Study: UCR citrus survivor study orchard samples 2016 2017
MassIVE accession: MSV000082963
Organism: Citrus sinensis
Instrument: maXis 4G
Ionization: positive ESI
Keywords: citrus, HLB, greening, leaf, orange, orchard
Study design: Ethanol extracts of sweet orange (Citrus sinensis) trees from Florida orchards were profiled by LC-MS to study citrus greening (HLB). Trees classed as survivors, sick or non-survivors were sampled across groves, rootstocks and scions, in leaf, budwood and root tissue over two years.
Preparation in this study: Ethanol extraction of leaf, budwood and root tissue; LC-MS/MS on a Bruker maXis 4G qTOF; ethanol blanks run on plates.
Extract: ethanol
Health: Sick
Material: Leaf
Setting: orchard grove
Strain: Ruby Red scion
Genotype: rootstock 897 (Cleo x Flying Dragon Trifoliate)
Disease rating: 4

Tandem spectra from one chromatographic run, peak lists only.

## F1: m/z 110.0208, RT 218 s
#	m/z (Th)	Abundance
1	77.0014	336
2	77.9948	250
3	81.0681	140
4	86.0063	156
5	87.0032	882
6	87.0498	273
7	96.0111	999
8	99.0136	258
9	106.0153	273
10	108.0174	382
11	110.0223	156

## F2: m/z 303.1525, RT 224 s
#	m/z (Th)	Abundance
1	151.0385	53
2	170.1551	41
3	202.0833	57
4	219.0718	28
5	222.0184	55
6	222.9653	42
7	224.1038	44
8	226.8999	57
9	227.8826	26
10	230.1638	33
11	235.9554	39
12	246.0257	39
13	246.8848	42
14	255.1381	39
15	276.8847	26
16	282.0715	29
17	283.0319	50
18	285.1039	39
19	293.0924	61
20	294.1511	120
21	297.0136	35
22	303.1528	999

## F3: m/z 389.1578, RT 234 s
#	m/z (Th)	Abundance
1	130.0668	364
2	131.0496	48
3	151.0754	52
4	175.0753	39
5	177.0545	64
6	185.0191	42
7	195.0772	55
8	221.0782	72
9	247.0410	40
10	251.1212	40
11	254.0859	50
12	268.9663	40
13	273.0001	39
14	274.0900	39
15	274.9656	44
16	285.0892	40
17	286.8511	44
18	347.1215	50
19	361.1767	44
20	375.1497	55
21	383.1689	40
22	389.1565	999

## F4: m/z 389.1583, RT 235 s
#	m/z (Th)	Abundance
1	130.0662	74
2	131.0726	154
3	146.0404	189
4	147.0373	91
5	149.0257	81
6	177.0514	67
7	198.0519	95
8	199.0741	98
9	202.9872	98
10	218.0810	112
11	221.0058	67
12	263.1193	102
13	279.0436	74
14	296.0895	88
15	322.8796	84
16	350.8973	74
17	366.1021	95
18	371.2191	140
19	378.0434	109
20	378.1138	123
21	387.0437	88
22	389.1585	999

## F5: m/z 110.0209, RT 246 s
#	m/z (Th)	Abundance
1	87.0033	999
2	96.0096	487
3	98.0159	285
4	105.0199	234

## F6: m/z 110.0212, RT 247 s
#	m/z (Th)	Abundance
1	77.9995	495
2	86.0000	306
3	87.0048	999
4	87.9434	270
5	96.0115	756
6	99.0127	513
7	107.0205	216

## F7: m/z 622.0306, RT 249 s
#	m/z (Th)	Abundance
1	131.0877	28
2	177.0546	22
3	183.9616	27
4	196.9706	23
5	216.8059	37
6	266.9069	22
7	267.9449	27
8	331.9586	30
9	349.9703	35
10	363.1100	20
11	393.9688	30
12	434.0136	20
13	443.8803	22
14	475.9962	20
15	477.9898	25
16	540.0055	49
17	558.0020	52
18	560.9537	30
19	571.1170	25
20	577.1536	22
21	588.9894	23
22	622.0318	999

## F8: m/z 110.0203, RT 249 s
#	m/z (Th)	Abundance
1	87.0054	999
2	88.0278	333
3	96.0080	284
4	97.0102	432
5	104.0124	210
6	106.0169	395

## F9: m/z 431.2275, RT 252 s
#	m/z (Th)	Abundance
1	93.0319	115
2	101.0588	135
3	111.0431	166
4	129.0549	291
5	138.0521	105
6	169.0855	331
7	187.0973	487
8	192.8928	130
9	207.0611	120
10	211.0631	141
11	217.0712	105
12	227.1279	492
13	233.1337	100
14	294.9323	100
15	327.8004	110
16	328.9700	105
17	346.1707	110
18	353.1484	141
19	375.1934	191
20	394.9676	120
21	429.1895	135
22	431.2326	999

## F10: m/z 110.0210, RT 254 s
#	m/z (Th)	Abundance
1	78.0013	100
2	87.0060	689
3	88.0052	92
4	96.0094	999
5	105.0146	100

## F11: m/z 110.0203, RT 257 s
#	m/z (Th)	Abundance
1	86.9805	182
2	87.0033	999
3	88.0269	239
4	90.9536	173
5	96.0101	991
6	97.9835	157
7	98.0169	223
8	99.0111	751
9	108.0097	206
10	110.0197	471

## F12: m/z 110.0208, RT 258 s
#	m/z (Th)	Abundance
1	86.0070	313
2	87.0054	999
3	96.0109	933
4	97.0243	199
5	98.0142	132
6	99.0210	301

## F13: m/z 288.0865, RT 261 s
#	m/z (Th)	Abundance
1	132.9570	33
2	137.9598	37
3	147.0964	59
4	170.0616	59
5	190.8749	40
6	201.0598	48
7	220.9329	33
8	229.0800	44
9	230.0462	86
10	231.0033	59
11	231.0445	59
12	237.9834	59
13	242.0840	48
14	245.0664	88
15	246.0725	35
16	255.1357	72
17	255.9165	35
18	256.0641	59
19	269.1785	53
20	273.0645	494
21	274.0618	53
22	288.0892	999

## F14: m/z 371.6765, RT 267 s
#	m/z (Th)	Abundance
1	129.0535	50
2	139.1229	40
3	212.1491	35
4	214.9987	35
5	268.0446	42
6	270.9978	35
7	274.8996	37
8	275.9474	38
9	285.1417	58
10	288.0572	38
11	311.9727	57
12	321.6518	45
13	326.6677	47
14	327.6532	166
15	330.1629	45
16	340.6669	156
17	349.6628	126
18	350.1664	45
19	354.1669	47
20	362.6663	47
21	369.2442	50
22	371.6783	999

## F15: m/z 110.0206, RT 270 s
#	m/z (Th)	Abundance
1	87.0061	999
2	96.0108	544
3	97.0290	72
4	97.8680	52
5	98.0150	341
6	99.9519	72
7	106.0173	86
8	107.8642	79

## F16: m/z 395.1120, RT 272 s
#	m/z (Th)	Abundance
1	154.0790	96
2	192.0708	96
3	199.0826	85
4	201.0773	91
5	211.0959	65
6	227.0945	62
7	244.0626	74
8	276.0700	79
9	296.1443	76
10	297.1433	76
11	309.1276	82
12	333.6707	65
13	337.1216	76
14	353.1445	108
15	365.0699	144
16	369.1750	68
17	374.7124	76
18	374.9184	74
19	380.3620	71
20	382.1956	71
21	388.2074	79
22	395.1140	999

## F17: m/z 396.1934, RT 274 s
#	m/z (Th)	Abundance
1	189.0856	27
2	193.1348	32
3	222.1044	31
4	228.0688	48
5	243.0804	44
6	256.0990	27
7	287.1527	32
8	312.1595	28
9	319.6570	31
10	326.1372	32
11	338.0983	27
12	353.6848	28
13	363.1417	27
14	373.6969	58
15	374.1870	30
16	381.1488	32
17	382.1990	93
18	382.6917	86
19	387.2038	29
20	387.6811	55
21	394.2311	30
22	396.1940	999

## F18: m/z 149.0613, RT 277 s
#	m/z (Th)	Abundance
1	105.0187	91
2	105.0372	99
3	121.0641	62
4	132.0038	122
5	149.0614	999

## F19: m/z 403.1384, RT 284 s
#	m/z (Th)	Abundance
1	125.0516	64
2	133.0454	70
3	177.0584	80
4	214.9779	61
5	267.1106	64
6	276.0293	64
7	303.0407	58
8	310.9716	83
9	327.0919	129
10	328.0877	61
11	330.0440	64
12	337.1048	89
13	342.1185	70
14	352.9063	61
15	357.2038	70
16	358.0743	116
17	373.0844	187
18	374.0999	83
19	387.1098	70
20	394.9573	64
21	398.9725	67
22	403.1400	999

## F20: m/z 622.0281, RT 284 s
#	m/z (Th)	Abundance
1	125.0134	35
2	125.9894	56
3	208.9654	33
4	243.9400	48
5	245.9360	89
6	246.9196	32
7	263.9512	33
8	289.9488	52
9	298.8683	37
10	336.9471	36
11	337.1091	36
12	403.1476	51
13	415.9712	53
14	426.1889	36
15	467.9093	36
16	490.7902	33
17	493.6974	36
18	540.0155	113
19	572.8880	55
20	598.9069	36
21	620.3370	41
22	622.0291	999

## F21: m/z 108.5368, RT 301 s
#	m/z (Th)	Abundance
1	87.0040	999
2	96.0097	913
3	96.9933	771

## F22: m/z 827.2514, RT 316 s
#	m/z (Th)	Abundance
1	359.9052	43
2	365.9739	55
3	377.8511	31
4	395.0652	76
5	396.1797	52
6	411.1223	35
7	420.4230	37
8	425.0068	40
9	425.1197	999
10	426.1244	173
11	458.0847	34
12	466.1597	35
13	516.8315	38
14	519.9384	38
15	545.9016	38
16	559.0999	35
17	637.2086	32
18	688.1199	34
19	718.8118	34
20	782.0164	46

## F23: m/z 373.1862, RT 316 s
#	m/z (Th)	Abundance
1	83.0455	93
2	111.0438	384
3	129.0525	100
4	130.0607	82
5	156.0509	82
6	169.0840	244
7	187.0959	525
8	197.0100	240
9	212.0342	106
10	227.1356	100
11	277.0092	82
12	302.0475	117
13	303.0406	110
14	304.9270	93
15	312.0100	93
16	327.0493	288
17	339.0123	117
18	342.0737	141
19	343.0898	86
20	345.0642	999
21	346.0666	106
22	360.0889	244

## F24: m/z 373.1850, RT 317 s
#	m/z (Th)	Abundance
1	83.0512	77
2	101.0609	106
3	111.0429	73
4	129.0533	265
5	169.0887	137
6	170.0903	46
7	185.9371	57
8	187.0983	554
9	197.0085	49
10	203.0385	64
11	227.1342	55
12	248.9651	46
13	302.0462	51
14	308.2101	53
15	314.0815	46
16	327.0551	90
17	330.9164	53
18	342.0703	117
19	345.0562	154
20	351.1522	60
21	371.2872	51
22	373.1891	999

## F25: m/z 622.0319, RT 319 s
#	m/z (Th)	Abundance
1	109.0286	61
2	161.0115	40
3	169.0432	39
4	224.9105	40
5	236.9955	52
6	245.9341	56
7	272.0912	69
8	277.8500	42
9	290.9255	61
10	330.0911	59
11	394.9592	52
12	409.1640	81
13	410.1650	44
14	432.8166	51
15	448.7894	47
16	455.9361	51
17	477.9912	101
18	540.0103	86
19	558.0192	56
20	594.7792	42
21	600.9833	39
22	622.0316	999

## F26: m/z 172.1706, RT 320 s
#	m/z (Th)	Abundance
1	78.9975	49
2	95.0483	34
3	102.0935	76
4	116.1055	47
5	130.0057	42
6	132.0070	54
7	143.0858	60
8	148.0226	134
9	149.0295	54
10	150.0126	188
11	152.0193	56
12	154.9715	47
13	172.1693	999

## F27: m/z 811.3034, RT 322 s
#	m/z (Th)	Abundance
1	80.9375	71
2	132.9873	67
3	166.0455	74
4	338.1169	78
5	364.8178	81
6	389.1223	111
7	400.1722	111
8	403.1371	142
9	408.8586	101
10	409.1166	67
11	423.2264	78
12	425.1384	999
13	426.1116	182
14	426.1429	385
15	427.1413	283
16	438.9053	67
17	550.1882	74
18	570.8210	101
19	597.9969	81
20	670.0364	71
21	677.9640	67
22	801.4290	67

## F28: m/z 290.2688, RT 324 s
#	m/z (Th)	Abundance
1	104.0690	67
2	122.0786	65
3	183.8333	94
4	196.9432	35
5	206.9260	44
6	212.2347	48
7	220.9306	33
8	229.0652	39
9	229.0904	72
10	232.9367	52
11	242.2499	279
12	243.2427	28
13	251.0693	39
14	257.1794	33
15	260.8911	24
16	290.2674	999

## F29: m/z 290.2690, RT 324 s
#	m/z (Th)	Abundance
1	90.9718	76
2	153.0959	54
3	158.9651	99
4	173.1283	49
5	220.9344	31
6	228.2446	23
7	229.0947	56
8	231.0224	33
9	231.0968	33
10	238.9471	62
11	242.2504	132
12	243.0547	43
13	248.9789	56
14	251.0745	45
15	261.8414	25
16	269.0765	45
17	270.9387	27
18	272.2621	45
19	273.1557	64
20	281.8636	58
21	290.2693	999

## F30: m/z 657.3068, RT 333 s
#	m/z (Th)	Abundance
1	187.0981	100
2	245.0885	27
3	267.1194	40
4	337.0475	37
5	337.0975	54
6	339.1122	59
7	350.8951	29
8	404.4972	30
9	413.1779	125
10	414.1837	62
11	453.2155	51
12	454.2036	39
13	476.9273	29
14	521.3555	41
15	540.9117	27
16	568.1342	31
17	617.8445	44
18	630.8089	34
19	641.0391	32
20	654.3417	39
21	655.3521	45
22	657.3063	999

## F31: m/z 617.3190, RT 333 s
#	m/z (Th)	Abundance
1	129.0542	153
2	169.0858	138
3	187.0971	232
4	210.1233	123
5	214.9496	90
6	227.1324	238
7	228.1181	75
8	241.9461	81
9	245.1376	268
10	274.9395	75
11	285.1682	87
12	289.9475	75
13	354.9387	75
14	360.8875	81
15	373.1905	123
16	374.1880	93
17	393.9557	105
18	414.9811	75
19	445.0552	96
20	540.0070	123
21	578.0106	81
22	617.3187	999

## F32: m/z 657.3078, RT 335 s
#	m/z (Th)	Abundance
1	80.9269	29
2	227.0825	75
3	228.0887	39
4	267.8354	28
5	297.9377	34
6	329.0150	28
7	337.1698	31
8	351.0356	36
9	368.9681	29
10	377.1359	28
11	377.2068	28
12	380.7974	28
13	413.1817	204
14	414.1814	90
15	415.1672	38
16	421.9655	31
17	433.9292	28
18	453.2123	130
19	573.4443	31
20	610.7048	29
21	655.2710	57
22	657.3088	999

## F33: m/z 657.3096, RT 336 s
#	m/z (Th)	Abundance
1	129.0559	101
2	147.0320	65
3	206.0414	49
4	245.1485	57
5	306.8996	47
6	318.9597	67
7	337.1688	109
8	338.1028	71
9	343.0305	47
10	348.9794	43
11	364.9851	43
12	406.9593	45
13	413.1806	166
14	453.1948	118
15	483.8464	43
16	488.8204	57
17	520.7631	49
18	537.0671	47
19	594.9863	79
20	600.9911	47
21	613.8008	67
22	657.3109	999

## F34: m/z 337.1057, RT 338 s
#	m/z (Th)	Abundance
1	121.1001	124
2	203.0250	80
3	259.1521	50
4	267.0197	47
5	273.0268	91
6	274.2092	44
7	279.9921	74
8	293.9944	53
9	299.2515	41
10	303.0684	77
11	315.6868	59
12	323.0226	88
13	335.1443	68
14	335.2239	50
15	337.1083	999

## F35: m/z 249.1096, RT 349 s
#	m/z (Th)	Abundance
1	161.0235	74
2	192.9871	101
3	194.9613	90
4	197.0727	121
5	226.0507	156
6	227.0520	74
7	249.1104	999

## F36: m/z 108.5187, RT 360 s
#	m/z (Th)	Abundance
1	87.0045	369
2	96.0099	124
3	96.5099	79
4	98.4900	106
5	98.5124	999
6	98.5990	91
7	98.6434	42

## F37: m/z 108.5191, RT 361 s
#	m/z (Th)	Abundance
1	87.0058	391
2	96.0115	92
3	97.5183	118
4	98.5136	999

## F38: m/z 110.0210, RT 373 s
#	m/z (Th)	Abundance
1	78.0020	256
2	87.0055	999
3	96.0095	530
4	99.9479	150
5	106.0156	300

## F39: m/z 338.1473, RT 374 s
#	m/z (Th)	Abundance
1	105.0318	515
2	162.9276	421
3	185.0185	390
4	202.9920	219
5	203.1028	328
6	227.0546	219
7	229.0882	234
8	276.9475	265
9	291.1017	328
10	295.0148	671
11	301.0017	484
12	315.0503	437
13	316.0079	547
14	319.2997	343
15	333.8715	265
16	336.0355	250
17	336.1960	297
18	338.1512	999

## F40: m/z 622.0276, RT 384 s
#	m/z (Th)	Abundance
1	120.9923	57
2	135.0032	62
3	160.9455	43
4	232.9259	49
5	254.9322	45
6	259.9812	51
7	284.9355	57
8	287.9423	64
9	311.9398	76
10	329.9695	60
11	331.0080	55
12	331.9666	125
13	406.8794	51
14	414.8656	45
15	476.0017	59
16	482.9521	53
17	540.0098	136
18	558.0079	70
19	616.9625	47
20	619.1009	45
21	620.2095	45
22	622.0261	999

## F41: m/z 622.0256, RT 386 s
#	m/z (Th)	Abundance
1	132.9891	40
2	265.9371	30
3	270.9584	34
4	274.9293	40
5	287.9488	58
6	292.9202	30
7	305.0692	36
8	326.9303	32
9	331.9417	44
10	341.1575	54
11	354.9102	30
12	358.9370	67
13	373.9666	54
14	395.9597	54
15	418.1154	30
16	455.9706	37
17	493.9875	58
18	540.0117	140
19	547.2442	38
20	558.0095	61
21	596.6968	37
22	622.0280	999

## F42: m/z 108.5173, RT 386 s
#	m/z (Th)	Abundance
1	82.9951	285
2	87.0047	580
3	96.0110	999
4	99.9463	259

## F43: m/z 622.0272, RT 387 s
#	m/z (Th)	Abundance
1	127.9911	44
2	190.9735	40
3	236.9735	37
4	245.9406	40
5	288.9319	45
6	289.9551	54
7	291.9449	48
8	311.9501	37
9	326.8952	37
10	327.8879	45
11	351.9608	40
12	387.1502	35
13	393.9701	57
14	421.8940	35
15	427.9850	41
16	450.6719	41
17	477.9931	61
18	494.0038	82
19	510.8959	42
20	540.0204	41
21	572.8450	35
22	622.0290	999

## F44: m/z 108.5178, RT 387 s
#	m/z (Th)	Abundance
1	87.0046	193
2	96.0113	121
3	96.5560	117
4	97.5153	76
5	98.0168	238
6	98.1835	48
7	98.5125	999

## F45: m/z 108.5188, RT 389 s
#	m/z (Th)	Abundance
1	86.0074	308
2	87.0033	999
3	96.0110	658

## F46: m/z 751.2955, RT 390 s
#	m/z (Th)	Abundance
1	107.0869	141
2	135.1058	102
3	153.1287	999
4	154.1313	287
5	155.0858	115
6	178.9252	128
7	201.0131	93
8	265.0750	93
9	337.1024	155
10	354.8577	141
11	358.8167	115
12	362.0937	119
13	419.1328	248
14	432.0096	141
15	466.7973	119
16	485.9268	97
17	563.1608	199
18	577.7303	137
19	594.8230	102
20	686.9162	128
21	700.7988	141
22	713.4134	115

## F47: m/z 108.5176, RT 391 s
#	m/z (Th)	Abundance
1	85.0106	204
2	87.0056	731
3	95.0311	259
4	96.0096	999
5	99.9452	204

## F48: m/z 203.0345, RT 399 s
#	m/z (Th)	Abundance
1	84.0440	51
2	131.0483	46
3	132.0473	51
4	134.9963	58
5	147.0443	174
6	148.0465	60
7	159.0429	88
8	178.9583	49
9	180.9783	42
10	186.1017	42
11	188.0479	44
12	193.0573	67
13	203.0359	999

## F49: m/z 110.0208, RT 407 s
#	m/z (Th)	Abundance
1	86.0075	135
2	86.9829	169
3	87.0043	999
4	90.9024	130
5	96.0068	261
6	98.0172	212
7	98.9846	72
8	105.0233	179

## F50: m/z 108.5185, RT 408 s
#	m/z (Th)	Abundance
1	78.0003	77
2	87.0048	161
3	96.0123	181
4	97.5120	98
5	98.5126	999

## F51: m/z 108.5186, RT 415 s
#	m/z (Th)	Abundance
1	86.5093	115
2	87.0050	369
3	96.0105	79
4	98.5138	999
5	105.0176	89

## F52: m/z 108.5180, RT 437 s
#	m/z (Th)	Abundance
1	87.0030	565
2	88.0077	248
3	88.0276	85
4	96.0095	999
5	97.0124	209
6	100.9066	163
7	105.0175	294

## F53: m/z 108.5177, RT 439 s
#	m/z (Th)	Abundance
1	87.0045	999
2	96.0083	520
3	105.0173	343

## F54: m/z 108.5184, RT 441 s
#	m/z (Th)	Abundance
1	77.0346	161
2	87.0046	655
3	95.0154	379
4	96.0091	999
5	96.0608	184

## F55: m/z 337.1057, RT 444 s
#	m/z (Th)	Abundance
1	168.8764	53
2	177.0880	39
3	204.0527	26
4	214.9956	45
5	219.1373	47
6	249.8672	61
7	255.8961	47
8	285.9893	61
9	288.9704	45
10	293.2109	35
11	301.0992	55
12	313.2104	45
13	335.2284	35
14	337.1052	999

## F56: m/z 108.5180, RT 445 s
#	m/z (Th)	Abundance
1	77.9942	589
2	87.0022	999
3	95.0122	589
4	96.0029	500

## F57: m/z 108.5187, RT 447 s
#	m/z (Th)	Abundance
1	87.0042	999
2	96.0106	214
3	98.0139	164
4	105.0106	200

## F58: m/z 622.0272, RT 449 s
#	m/z (Th)	Abundance
1	192.9389	41
2	246.9168	41
3	266.9432	41
4	289.9460	58
5	305.2498	49
6	306.9165	41
7	311.9038	46
8	337.0609	38
9	349.9734	52
10	362.8643	39
11	373.9646	71
12	413.9787	69
13	415.9732	60
14	440.8945	42
15	475.9859	115
16	477.9375	49
17	486.8752	53
18	501.2032	52
19	540.0085	53
20	582.6846	58
21	606.9218	49
22	622.0295	999

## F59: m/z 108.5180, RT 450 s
#	m/z (Th)	Abundance
1	87.0045	999
2	96.0076	722
3	98.0187	455
4	105.0208	267

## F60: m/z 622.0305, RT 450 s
#	m/z (Th)	Abundance
1	153.0921	46
2	243.9370	43
3	246.9254	44
4	270.9699	46
5	280.7289	49
6	331.8983	54
7	351.9601	43
8	352.9474	51
9	373.9964	49
10	379.0958	46
11	393.9721	110
12	429.3160	59
13	457.9240	44
14	475.9833	51
15	477.9936	118
16	481.7569	51
17	493.9999	56
18	521.2542	46
19	540.0085	117
20	558.0280	51
21	561.2230	44
22	622.0255	999

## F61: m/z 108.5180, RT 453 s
#	m/z (Th)	Abundance
1	87.0048	999
2	105.0163	689
3	106.0081	896

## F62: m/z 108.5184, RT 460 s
#	m/z (Th)	Abundance
1	86.9543	253
2	87.0034	999
3	96.0067	493
4	96.0322	466
5	105.0171	573

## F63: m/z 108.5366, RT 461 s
#	m/z (Th)	Abundance
1	87.0062	158
2	96.0106	121
3	98.5115	999
